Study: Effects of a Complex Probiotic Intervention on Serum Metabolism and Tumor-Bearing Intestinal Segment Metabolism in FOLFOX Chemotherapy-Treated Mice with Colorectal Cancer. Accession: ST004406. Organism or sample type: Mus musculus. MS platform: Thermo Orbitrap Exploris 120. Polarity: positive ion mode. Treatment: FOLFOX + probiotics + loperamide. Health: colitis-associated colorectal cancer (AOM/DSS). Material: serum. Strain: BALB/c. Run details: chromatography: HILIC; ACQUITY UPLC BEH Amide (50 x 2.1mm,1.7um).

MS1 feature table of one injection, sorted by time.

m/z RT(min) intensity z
330.010 2.94 2.2e5 -
204.087 2.94 2.1e5 -
140.068 2.94 2.0e5 -
459.102 2.94 1.4e5 -
158.996 2.94 1.1e5 -
280.042 2.94 9.0e4 -
266.173 2.94 8.9e4 -
148.097 2.95 3.2e6 -
243.095 2.95 1.3e6 -
406.079 2.95 1.3e6 -
263.074 2.95 8.0e5 -
74.024 2.95 4.7e5 -
153.088 2.95 3.9e5 -
302.085 2.95 2.6e5 -
228.084 2.95 2.5e5 -
259.069 2.95 2.1e5 -
180.049 2.95 2.0e5 -
188.103 2.95 2.0e5 -
307.026 2.95 1.8e5 -
196.097 2.95 1.8e5 -
363.090 2.95 1.6e5 -
288.087 2.95 1.6e5 -
138.103 2.95 1.0e5 -
292.127 2.95 8.6e4 -
197.053 2.95 8.2e4 -
202.069 2.95 7.9e4 -
157.975 2.95 7.0e4 -
127.098 2.96 1.2e6 -
359.125 2.96 4.9e5 -
595.126 2.96 2.1e5 -
349.073 2.96 1.6e5 -
92.017 2.96 1.1e5 -
330.098 2.96 1.0e5 -
232.118 2.96 9.1e4 -
225.207 2.96 9.0e4 -
116.082 2.96 7.7e4 -
184.045 2.96 7.5e4 -
216.134 2.96 7.4e4 -
121.051 2.96 6.9e4 -
140.118 2.96 6.7e4 -
321.116 2.97 1.3e6 -
130.098 2.97 1.1e6 -
262.165 2.97 6.4e5 -
269.111 2.97 5.8e5 -
241.080 2.97 3.8e5 -
146.081 2.97 3.7e5 -
169.059 2.97 3.4e5 -
285.085 2.97 3.1e5 -
184.090 2.97 2.5e5 -
318.059 2.97 2.5e5 -
129.066 2.97 2.2e5 -
234.027 2.97 2.1e5 -
145.134 2.97 1.9e5 -
189.160 2.97 1.8e5 -
185.960 2.97 1.8e5 -
279.048 2.97 1.7e5 -
169.986 2.97 1.7e5 -
142.086 2.97 1.4e5 -
379.064 2.97 1.2e5 -
238.086 2.97 9.3e4 -
141.005 2.97 9.1e4 -
198.124 2.97 8.9e4 -
162.112 2.98 1.6e6 -
337.090 2.98 7.7e5 -
446.136 2.98 3.8e5 -
216.054 2.98 3.5e5 -
200.023 2.98 2.6e5 -
196.023 2.98 2.6e5 -
112.087 2.98 2.4e5 -
200.077 2.98 2.0e5 -
497.320 2.98 1.7e5 -
232.154 2.98 1.5e5 -
309.138 2.98 1.5e5 -
453.175 2.98 1.3e5 -
172.097 2.98 1.2e5 -
346.072 2.98 1.2e5 -
73.078 2.98 1.1e5 -
180.979 2.98 9.5e4 -
80.050 2.98 9.4e4 -
473.135 2.98 9.1e4 -
302.064 2.98 8.5e4 -
199.180 2.98 8.1e4 -
166.051 2.98 7.8e4 -
279.093 2.98 7.6e4 -
331.061 2.98 7.5e4 -
228.196 2.98 7.5e4 -
182.032 2.98 7.2e4 -
120.102 2.99 3.1e6 1
144.102 2.99 1.6e6 -
188.128 2.99 1.0e6 -
375.098 2.99 8.1e5 1
212.103 2.99 5.3e5 -
262.038 2.99 4.0e5 -
200.068 2.99 3.1e5 -
402.098 2.99 2.7e5 -
199.059 2.99 2.6e5 -
380.256 2.99 1.9e5 -
304.061 2.99 1.5e5 -
197.140 2.99 1.2e5 -
116.986 2.99 1.1e5 -
241.155 3.00 1.7e6 -
318.191 3.00 1.4e6 -
138.938 3.00 7.4e5 -
281.090 3.00 9.6e4 -
205.086 3.00 7.5e4 -
182.081 3.02 1.6e6 1
267.110 3.02 1.5e6 -
156.042 3.02 1.2e6 -
85.028 3.02 4.1e5 -
196.952 3.02 2.5e5 -
205.121 3.02 2.5e5 -
145.050 3.02 2.3e5 -
226.105 3.02 2.2e5 -
461.110 3.02 2.0e5 -
165.055 3.02 1.8e5 -
279.110 3.03 1.9e6 -
495.091 3.03 1.2e6 -
294.929 3.03 1.1e6 -
291.975 3.03 9.0e5 -
593.070 3.03 7.4e5 -
257.993 3.03 6.5e5 -
487.930 3.03 5.4e5 -
278.952 3.03 4.9e5 1
429.887 3.03 4.1e5 -
347.941 3.03 4.0e5 -
225.970 3.03 3.7e5 -
201.934 3.03 3.4e5 -
632.762 3.03 3.4e5 -
429.086 3.03 3.2e5 -
350.896 3.03 2.9e5 -
249.964 3.03 2.4e5 -
293.973 3.03 2.4e5 -
256.982 3.03 2.0e5 -
595.068 3.03 2.0e5 -
474.906 3.03 1.9e5 -
324.082 3.03 1.9e5 -
178.951 3.03 1.7e5 -
313.900 3.03 1.4e5 -
220.941 3.03 1.4e5 -
195.881 3.03 1.2e5 -
512.720 3.03 9.1e4 -
431.770 3.03 8.8e4 -
633.987 3.04 3.4e6 -
666.761 3.04 2.6e6 -
568.783 3.04 2.3e6 1
641.149 3.04 2.0e6 -
486.838 3.04 1.8e6 -
764.737 3.04 1.6e6 -
389.952 3.04 1.4e6 1
330.819 3.04 1.3e6 -
428.796 3.04 1.3e6 -
316.920 3.04 1.2e6 -
392.906 3.04 1.1e6 1
192.907 3.04 1.1e6 -
668.760 3.04 1.1e6 -
218.943 3.04 1.0e6 -
584.815 3.04 9.4e5 -
628.802 3.04 9.2e5 1
166.951 3.04 9.0e5 -
336.890 3.04 8.6e5 -
488.836 3.04 7.4e5 -
608.719 3.04 7.0e5 -
414.897 3.04 6.8e5 -
472.785 3.04 6.3e5 -
526.773 3.04 6.0e5 -
668.737 3.04 5.8e5 -
586.813 3.04 5.7e5 -
139.915 3.04 5.6e5 -
512.874 3.04 5.4e5 -
238.913 3.04 5.4e5 -
630.783 3.04 5.3e5 -
806.655 3.04 4.7e5 -
670.741 3.04 4.5e5 -
510.742 3.04 4.4e5 -
376.929 3.04 4.4e5 1
624.750 3.04 4.2e5 -
530.825 3.04 4.1e5 1
274.852 3.04 4.1e5 -
706.695 3.04 4.0e5 -
490.883 3.04 3.8e5 -
610.720 3.04 3.7e5 -
632.787 3.04 3.5e5 -
725.808 3.04 3.4e5 -
140.936 3.04 3.2e5 -
434.867 3.04 3.2e5 -
610.852 3.04 3.2e5 -
318.918 3.04 3.0e5 -
237.892 3.04 2.8e5 -
520.036 3.04 2.8e5 -
362.905 3.04 2.8e5 -
388.861 3.04 2.6e5 -
474.784 3.04 2.6e5 -
112.896 3.04 2.4e5 -
288.027 3.04 2.4e5 -
552.809 3.04 2.3e5 -
374.809 3.04 2.2e5 -
318.878 3.04 2.2e5 -
588.861 3.04 2.1e5 -
670.720 3.04 2.1e5 -
416.895 3.04 2.0e5 -
572.761 3.04 2.0e5 -
334.873 3.04 1.8e5 -
489.929 3.04 1.7e5 -
294.879 3.04 1.7e5 -
474.765 3.04 1.6e5 -
473.782 3.04 1.6e5 -
168.949 3.04 1.5e5 -
208.014 3.04 1.5e5 -
611.693 3.04 1.3e5 -
276.850 3.04 1.3e5 -
587.884 3.04 1.1e5 -
572.883 3.04 1.1e5 -
411.878 3.04 1.1e5 -
77.927 3.04 1.0e5 -
550.676 3.04 1.0e5 -
220.902 3.04 9.2e4 -
289.959 3.05 3.0e6 1
583.891 3.05 2.6e6 1
485.913 3.05 2.4e6 1
96.928 3.05 2.2e6 -
205.998 3.05 1.7e6 -
681.868 3.05 1.6e6 -
493.075 3.05 1.6e6 1
130.086 3.05 1.5e6 -
427.871 3.05 1.2e6 -
591.052 3.05 1.2e6 -
345.926 3.05 1.1e6 -
84.911 3.05 1.1e6 -
412.764 3.05 9.8e5 -
525.849 3.05 7.3e5 -
180.872 3.05 7.2e5 -
401.952 3.05 7.0e5 -
721.802 3.05 6.1e5 -
86.909 3.05 5.0e5 -
541.881 3.05 4.9e5 -
570.761 3.05 4.5e5 -
300.121 3.05 4.2e5 -
429.870 3.05 4.1e5 -
768.699 3.05 4.1e5 -
623.826 3.05 4.0e5 -
347.924 3.05 3.7e5 -
443.903 3.05 3.6e5 -
303.975 3.05 3.5e5 -
398.098 3.05 3.3e5 -
808.638 3.05 3.1e5 -
474.803 3.05 3.0e5 -
454.832 3.05 2.9e5 -
683.846 3.05 2.8e5 -
371.962 3.05 2.7e5 -
194.905 3.05 2.7e5 -
356.855 3.05 2.2e5 -
376.826 3.05 2.1e5 -
483.838 3.05 1.9e5 -
512.741 3.05 1.8e5 -
527.825 3.05 1.7e5 -
585.867 3.05 1.6e5 -
566.708 3.05 1.5e5 -
122.924 3.05 1.5e5 -
335.869 3.05 1.5e5 -
456.831 3.05 1.2e5 -
293.858 3.05 1.1e5 -
312.902 3.05 1.0e5 -
796.525 3.05 9.8e4 -
264.928 3.05 9.7e4 -
375.804 3.05 9.6e4 -
98.926 3.05 9.0e4 -
70.065 3.06 1.4e6 1
345.002 3.06 9.5e5 -
442.979 3.06 6.4e5 -
247.949 3.06 6.0e5 -
347.017 3.06 4.5e5 -
414.763 3.06 4.2e5 -
385.861 3.06 3.7e5 -
444.994 3.06 2.6e5 -
274.910 3.06 2.5e5 -
140.047 3.06 1.9e5 -
329.895 3.06 1.7e5 -
572.739 3.06 1.5e5 -
296.927 3.06 1.5e5 -
249.947 3.06 1.3e5 -
400.968 3.06 1.2e5 -
349.972 3.06 1.2e5 -
468.731 3.06 1.1e5 -
273.985 3.06 1.1e5 -
672.699 3.06 1.1e5 -
141.913 3.06 8.4e4 -
547.361 3.06 8.4e4 -
314.787 3.07 1.8e6 -
232.842 3.07 7.4e5 -
370.754 3.07 7.0e5 -
316.785 3.07 6.0e5 -
176.008 3.07 2.7e5 -
414.744 3.07 2.7e5 -
467.807 3.07 2.5e5 -
514.699 3.07 2.0e5 -
234.840 3.07 1.9e5 -
189.967 3.07 1.5e5 -
376.788 3.07 1.2e5 -
396.791 3.07 1.2e5 -
317.115 3.07 1.2e5 -
416.742 3.07 1.1e5 -
276.832 3.07 1.1e5 -
454.698 3.07 1.0e5 -
318.783 3.07 9.5e4 -
160.901 3.08 8.0e5 -
372.752 3.08 2.7e5 -
323.039 3.08 2.3e5 -
452.700 3.08 2.1e5 -
576.698 3.08 1.8e5 -
201.984 3.08 1.6e5 -
415.739 3.08 1.6e5 -
638.699 3.08 1.5e5 -
676.654 3.08 1.4e5 -
162.900 3.08 1.3e5 -
184.133 3.08 1.2e5 -
516.698 3.08 1.1e5 -
333.793 3.08 1.0e5 -
432.841 3.08 7.8e4 -
277.105 3.08 7.6e4 -
321.131 3.08 7.5e4 -
117.068 3.08 7.3e4 -
417.737 3.08 7.2e4 -
102.091 3.10 1.8e6 1
298.814 3.10 2.8e5 -
78.956 3.10 1.3e5 -
216.868 3.10 1.2e5 -
354.780 3.10 1.2e5 -
145.108 3.10 1.1e5 -
214.039 3.10 1.0e5 -
205.086 3.10 8.1e4 -
300.811 3.10 7.7e4 -
382.272 3.10 7.3e4 -
141.066 3.11 1.7e6 1
174.124 3.11 1.1e6 1
174.113 3.11 8.7e5 -
241.155 3.11 4.3e5 1
373.133 3.11 2.9e5 -
98.071 3.11 2.5e5 -
285.084 3.11 1.9e5 -
123.055 3.11 1.5e5 -
229.118 3.11 1.4e5 -
116.065 3.11 1.3e5 -
193.962 3.11 9.5e4 -
135.121 3.11 7.2e4 -
229.155 3.12 2.5e5 -
310.176 3.12 1.7e5 -
200.997 3.12 6.8e4 -
271.140 3.13 2.8e5 -
144.102 3.13 1.9e5 -
200.023 3.13 1.6e5 -
197.140 3.13 1.4e5 -
119.118 3.13 1.3e5 -
213.123 3.13 1.0e5 -
228.159 3.15 2.0e5 -
202.119 3.15 1.6e5 -
148.097 3.15 1.1e5 -
110.071 3.15 1.1e5 -
180.102 3.15 1.0e5 -
229.037 3.15 8.0e4 -
445.184 3.15 7.7e4 -
116.986 3.15 7.7e4 -
169.076 3.15 7.1e4 -
162.113 3.16 1.8e6 -
111.055 3.16 8.8e5 1
127.098 3.16 6.4e5 1
101.071 3.16 3.8e5 -
89.071 3.16 2.3e5 -
231.170 3.16 2.1e5 -
131.118 3.16 1.9e5 -
173.071 3.16 1.9e5 -
185.092 3.16 1.0e5 -
85.076 3.16 9.3e4 -
227.139 3.16 9.2e4 -
108.056 3.16 9.0e4 -
87.055 3.16 8.6e4 -
89.035 3.16 8.1e4 -
128.082 3.16 7.4e4 -
203.150 3.16 6.9e4 -
214.144 3.16 6.8e4 -
133.061 3.17 2.5e6 -
115.050 3.17 2.4e6 -
130.098 3.17 1.7e6 1
245.150 3.17 9.8e5 -
90.055 3.17 9.4e5 -
74.096 3.17 8.0e5 1
83.060 3.17 6.5e5 1
143.082 3.17 5.6e5 -
144.982 3.17 3.7e5 -
112.087 3.17 3.7e5 -
97.076 3.17 3.1e5 -
274.274 3.17 3.0e5 1
246.134 3.17 3.0e5 1
262.165 3.17 2.6e5 -
189.160 3.17 2.2e5 -
114.055 3.17 2.2e5 -
375.098 3.17 2.2e5 -
142.086 3.17 2.0e5 -
99.092 3.17 1.9e5 -
75.055 3.17 1.9e5 -
146.980 3.17 1.8e5 -
